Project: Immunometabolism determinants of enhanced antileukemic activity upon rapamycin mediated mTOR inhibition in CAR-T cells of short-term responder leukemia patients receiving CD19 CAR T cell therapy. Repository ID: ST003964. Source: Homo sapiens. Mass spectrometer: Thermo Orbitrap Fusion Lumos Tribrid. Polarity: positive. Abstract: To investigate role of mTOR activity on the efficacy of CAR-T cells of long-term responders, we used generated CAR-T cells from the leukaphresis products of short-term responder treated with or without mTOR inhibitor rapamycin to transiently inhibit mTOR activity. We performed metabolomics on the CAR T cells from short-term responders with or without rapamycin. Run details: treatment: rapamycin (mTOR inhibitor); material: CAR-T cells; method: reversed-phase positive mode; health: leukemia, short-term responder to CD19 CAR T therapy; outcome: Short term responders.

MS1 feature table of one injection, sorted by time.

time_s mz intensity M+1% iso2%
583 729.2332 1.1e6 - -
583 987.9115 1.1e6 49 -
583 618.4497 7.7e5 - -
583 729.0898 7.6e5 - -
583 1234.8864 6.2e5 74 -
583 549.3996 5.4e5 - -
583 638.2051 5.1e5 - -
583 549.5109 4.7e5 - -
583 987.7108 4.2e5 - -
583 618.5750 3.8e5 - -
583 988.5126 1.0e6 - -
583 729.5195 8.7e5 - -
583 988.7133 6.8e5 - -
585 246.1701 1.3e6 13 -
585 125.9862 7.0e5 - -
585 111.0202 3.8e5 - -
587 283.1752 1.6e6 11 -
587 300.2018 1.6e6 13 -
587 305.1573 5.2e5 - -
587 328.2331 4.7e5 17 -
587 130.9664 4.2e5 - -
587 171.9930 4.2e5 - -
588 316.2120 9.3e5 17 -
588 130.1590 2.1e6 8 -
588 314.1812 3.3e5 - -
592 123.0804 5.0e5 - -
592 111.0202 3.9e5 - -
593 139.9822 2.1e6 - -
593 113.9636 1.7e6 - -
594 250.1802 3.9e5 19 -
594 102.0338 3.0e5 - -
595 113.9637 1.7e6 3 -
595 125.9862 6.7e5 - -
595 123.0403 3.6e5 14 -
598 327.2013 1.1e6 13 -
598 457.2655 3.0e5 29 -
598 128.9507 7.7e5 - -
598 111.0202 4.4e5 - -
598 130.9664 4.0e5 - -
598 349.1831 3.4e5 - -
